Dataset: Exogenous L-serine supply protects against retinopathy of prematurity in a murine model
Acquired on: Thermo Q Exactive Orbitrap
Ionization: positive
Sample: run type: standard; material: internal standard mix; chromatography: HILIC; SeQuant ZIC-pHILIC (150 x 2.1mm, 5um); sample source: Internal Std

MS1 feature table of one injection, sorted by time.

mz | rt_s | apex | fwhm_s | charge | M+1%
137.9835 | 709 | 1.3e4 | 35 | - | -
391.9594 | 709 | 6.7e3 | 22 | - | -
105.9535 | 711 | 5.0e4 | 33 | - | -
88.1125 | 711 | 2.2e4 | 408 | - | -
242.9719 | 711 | 1.6e4 | 31 | - | -
218.9356 | 711 | 1.6e4 | 28 | - | -
162.9285 | 711 | 1.2e4 | 33 | - | -
253.0073 | 711 | 1.2e4 | 15 | - | -
205.0812 | 711 | 9.4e3 | 12 | - | -
82.0656 | 711 | 8.2e3 | 49 | - | -
100.0395 | 711 | 7.3e3 | 87 | - | -
382.8760 | 711 | 6.9e3 | 15 | - | -
78.3571 | 711 | 6.8e3 | 26 | - | -
141.0506 | 711 | 6.5e3 | 24 | - | -
231.0651 | 711 | 6.2e3 | 35 | - | -
145.0130 | 712 | 3.3e4 | 17 | - | -
251.0312 | 712 | 9.1e3 | 37 | - | -
286.0407 | 712 | 8.9e3 | 29 | - | -
160.1075 | 712 | 8.6e3 | 49 | - | -
122.1056 | 712 | 8.6e3 | 24 | - | -
282.0509 | 713 | 7.1e3 | 28 | - | -
388.3408 | 715 | 7.6e3 | 26 | - | -
141.0655 | 715 | 6.8e3 | 121 | - | -
276.1180 | 716 | 1.5e4 | 12 | - | -
172.1689 | 716 | 7.6e3 | 83 | - | -
241.0306 | 716 | 7.2e3 | 29 | - | -
175.0901 | 716 | 6.8e3 | 49 | - | -
126.1275 | 718 | 2.1e4 | 94 | - | -
168.0761 | 718 | 1.7e4 | 32 | - | -
146.9483 | 718 | 1.4e4 | 10 | - | -
253.1465 | 718 | 9.0e3 | 99 | - | -
122.0567 | 718 | 7.7e3 | 49 | - | -
283.0441 | 718 | 6.4e3 | 68 | - | -
177.0874 | 719 | 2.7e4 | 57 | - | -
93.0591 | 720 | 4.6e4 | 11 | - | -
138.0256 | 720 | 3.8e4 | 10 | - | -
214.0612 | 720 | 2.3e4 | 11 | - | -
92.0557 | 720 | 1.4e4 | 8 | - | -
172.0387 | 720 | 1.1e4 | 10 | - | -
93.0654 | 720 | 9.8e3 | 8 | - | -
324.0579 | 720 | 9.4e3 | 15 | - | -
283.0178 | 720 | 9.4e3 | 13 | - | -
213.0271 | 720 | 9.3e3 | 10 | - | -
188.1750 | 720 | 7.2e3 | 56 | - | -
136.0866 | 720 | 6.5e3 | 52 | - | -
158.1646 | 720 | 6.5e3 | 42 | - | -
191.0453 | 720 | 6.1e3 | 6 | - | -
144.9496 | 722 | 3.0e4 | 14 | - | -
145.0141 | 722 | 2.7e4 | 14 | - | -
84.6706 | 722 | 6.6e3 | 36 | - | -
346.0398 | 722 | 6.3e3 | 13 | - | -
288.2747 | 722 | 6.2e3 | 33 | - | -
133.0736 | 723 | 1.0e4 | 14 | - | -
143.1540 | 725 | 9.8e3 | 113 | - | -
152.0313 | 725 | 7.0e3 | 7 | - | -
96.0114 | 725 | 6.5e3 | 71 | - | -
285.1465 | 725 | 6.0e3 | 28 | - | -
175.1183 | 726 | 2.5e4 | 93 | - | -
185.0316 | 726 | 1.6e4 | 10 | - | -
151.0473 | 726 | 1.3e4 | 10 | - | -
191.0395 | 726 | 1.1e4 | 10 | - | -
202.1906 | 726 | 9.7e3 | 210 | - | -
190.1178 | 726 | 6.8e3 | 10 | - | -
155.0421 | 727 | 2.4e4 | 13 | - | -
148.0729 | 727 | 1.0e4 | 7 | - | -
109.0285 | 727 | 6.3e3 | 8 | - | -
436.1766 | 729 | 6.8e3 | 7 | - | -
85.0288 | 730 | 4.2e4 | 10 | - | -
101.0711 | 730 | 3.3e4 | 14 | - | -
97.0287 | 730 | 3.3e4 | 11 | - | -
122.0712 | 730 | 1.1e4 | 97 | - | -
387.0858 | 730 | 1.1e4 | 8 | - | -
485.0630 | 730 | 9.9e3 | 10 | - | -
289.0906 | 730 | 9.3e3 | 8 | - | -
127.0388 | 732 | 3.8e4 | 8 | - | -
145.0130 | 732 | 3.1e4 | 11 | - | -
388.1800 | 732 | 2.3e4 | 10 | - | -
325.1117 | 732 | 1.9e4 | 11 | - | -
130.0762 | 732 | 1.6e4 | 8 | - | -
180.0859 | 732 | 1.0e4 | 10 | - | -
191.1100 | 732 | 8.4e3 | 168 | - | -
122.1055 | 732 | 7.3e3 | 49 | - | -
194.1016 | 732 | 7.1e3 | 118 | - | -
198.0964 | 732 | 6.5e3 | 8 | - | -
145.0491 | 733 | 2.0e4 | 10 | - | -
298.9015 | 733 | 1.2e4 | 15 | - | -
143.0812 | 734 | 1.2e4 | 27 | - | -
87.0557 | 734 | 8.9e3 | 27 | - | -
180.9032 | 734 | 8.5e3 | 20 | - | -
107.0857 | 734 | 6.2e3 | 27 | - | -
220.9245 | 736 | 5.7e4 | 21 | - | -
276.9196 | 736 | 4.7e4 | 36 | - | -
210.0963 | 736 | 3.6e4 | 36 | - | -
120.0655 | 736 | 2.2e4 | 28 | - | -
164.9295 | 736 | 1.9e4 | 20 | - | -
158.9215 | 736 | 1.3e4 | 37 | - | -
236.8983 | 736 | 1.2e4 | 24 | - | -
372.1491 | 736 | 1.1e4 | 11 | - | -
360.8570 | 736 | 1.0e4 | 36 | - | -
405.0081 | 736 | 8.9e3 | 10 | - | -
